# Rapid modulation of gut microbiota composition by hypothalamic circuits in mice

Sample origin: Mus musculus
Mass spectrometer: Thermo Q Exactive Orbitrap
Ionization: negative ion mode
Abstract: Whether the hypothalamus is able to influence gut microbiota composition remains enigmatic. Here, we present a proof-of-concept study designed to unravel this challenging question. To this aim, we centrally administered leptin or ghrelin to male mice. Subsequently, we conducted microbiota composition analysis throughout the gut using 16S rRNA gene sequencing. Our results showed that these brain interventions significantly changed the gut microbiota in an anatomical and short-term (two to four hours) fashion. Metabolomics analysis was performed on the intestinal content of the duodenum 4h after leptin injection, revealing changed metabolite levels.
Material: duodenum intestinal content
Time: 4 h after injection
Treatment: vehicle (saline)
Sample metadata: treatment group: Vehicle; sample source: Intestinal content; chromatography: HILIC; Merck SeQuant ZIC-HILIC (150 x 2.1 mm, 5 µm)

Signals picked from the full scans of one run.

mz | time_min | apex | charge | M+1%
138.057 | 4.71 | 5.6e4 | - | -
115.922 | 4.71 | 4.4e4 | - | -
163.016 | 4.71 | 4.1e4 | - | -
243.009 | 4.71 | 4.0e4 | - | -
155.047 | 4.71 | 3.6e4 | - | -
128.019 | 4.71 | 3.2e4 | - | -
401.182 | 4.71 | 3.1e4 | - | -
197.044 | 4.76 | 2.4e5 | - | -
221.013 | 4.76 | 1.4e5 | - | -
248.040 | 4.76 | 9.2e4 | - | -
265.083 | 4.76 | 6.2e4 | - | -
159.067 | 4.76 | 5.4e4 | - | -
395.156 | 4.76 | 4.3e4 | - | -
232.083 | 4.76 | 4.2e4 | - | -
128.012 | 4.76 | 2.7e4 | - | -
250.068 | 4.81 | 8.2e5 | 1 | 7
281.054 | 4.81 | 7.5e5 | - | -
245.078 | 4.81 | 4.1e5 | - | -
223.050 | 4.81 | 4.0e5 | - | -
570.311 | 4.81 | 3.3e5 | 1 | 40
308.073 | 4.81 | 3.2e5 | - | -
83.026 | 4.81 | 2.8e5 | - | -
283.052 | 4.81 | 1.9e5 | - | -
185.014 | 4.81 | 1.1e5 | - | -
337.039 | 4.81 | 1.0e5 | - | -
153.021 | 4.81 | 1.0e5 | - | -
138.032 | 4.81 | 9.8e4 | - | -
225.046 | 4.81 | 9.7e4 | - | -
145.015 | 4.81 | 9.5e4 | - | -
236.060 | 4.81 | 7.5e4 | - | -
145.063 | 4.81 | 6.7e4 | - | -
243.992 | 4.81 | 6.6e4 | - | -
157.873 | 4.81 | 5.8e4 | - | -
125.073 | 4.81 | 5.5e4 | - | -
188.070 | 4.81 | 5.3e4 | - | -
325.184 | 4.81 | 4.8e4 | - | -
169.063 | 4.81 | 4.4e4 | - | -
164.048 | 4.81 | 4.1e4 | - | -
110.977 | 4.81 | 4.0e4 | - | -
232.932 | 4.81 | 3.8e4 | - | -
168.031 | 4.81 | 3.8e4 | - | -
210.026 | 4.81 | 3.7e4 | - | -
88.989 | 4.81 | 3.1e4 | - | -
221.031 | 4.81 | 3.0e4 | - | -
135.972 | 4.87 | 8.5e5 | - | -
207.052 | 4.87 | 7.5e5 | 1 | 8
332.146 | 4.87 | 7.5e5 | 1 | 15
134.866 | 4.87 | 5.5e5 | - | -
189.041 | 4.87 | 5.1e5 | - | -
167.057 | 4.87 | 5.1e5 | - | -
175.026 | 4.87 | 4.5e5 | - | -
169.052 | 4.87 | 4.2e5 | - | -
133.015 | 4.87 | 3.7e5 | - | -
159.025 | 4.87 | 3.3e5 | - | -
245.984 | 4.87 | 3.1e5 | - | -
231.932 | 4.87 | 2.8e5 | - | -
136.864 | 4.87 | 2.8e5 | - | -
161.047 | 4.87 | 2.6e5 | - | -
738.509 | 4.87 | 2.6e5 | 1 | 40
163.062 | 4.87 | 2.5e5 | - | -
368.123 | 4.87 | 2.5e5 | - | -
186.042 | 4.87 | 1.7e5 | - | -
281.091 | 4.87 | 1.6e5 | - | -
160.063 | 4.87 | 1.6e5 | - | -
210.041 | 4.87 | 1.6e5 | - | -
155.000 | 4.87 | 1.5e5 | - | -
225.008 | 4.87 | 1.5e5 | - | -
205.072 | 4.87 | 1.4e5 | - | -
237.025 | 4.87 | 1.3e5 | - | -
395.143 | 4.87 | 1.3e5 | - | -
182.977 | 4.87 | 1.3e5 | - | -
211.002 | 4.87 | 1.2e5 | - | -
155.875 | 4.87 | 1.1e5 | - | -
530.279 | 4.87 | 1.1e5 | - | -
122.977 | 4.87 | 1.0e5 | - | -
259.022 | 4.87 | 1.0e5 | - | -
702.366 | 4.87 | 1.0e5 | - | -
177.041 | 4.87 | 9.7e4 | - | -
740.523 | 4.87 | 9.4e4 | - | -
72.993 | 4.87 | 9.2e4 | - | -
164.837 | 4.87 | 8.8e4 | - | -
165.032 | 4.87 | 8.7e4 | - | -
191.020 | 4.87 | 8.7e4 | - | -
171.031 | 4.87 | 8.5e4 | - | -
100.005 | 4.87 | 8.4e4 | - | -
174.078 | 4.87 | 8.2e4 | - | -
82.947 | 4.87 | 8.2e4 | - | -
139.005 | 4.87 | 8.1e4 | - | -
156.006 | 4.87 | 7.7e4 | - | -
182.923 | 4.87 | 7.1e4 | - | -
321.065 | 4.87 | 6.6e4 | - | -
205.036 | 4.87 | 6.5e4 | - | -
137.000 | 4.87 | 6.3e4 | - | -
112.983 | 4.87 | 6.1e4 | - | -
507.223 | 4.87 | 5.9e4 | - | -
422.153 | 4.87 | 5.8e4 | - | -
430.208 | 4.87 | 5.8e4 | - | -
208.986 | 4.87 | 5.7e4 | - | -
122.001 | 4.87 | 5.6e4 | - | -
270.046 | 4.87 | 5.4e4 | - | -
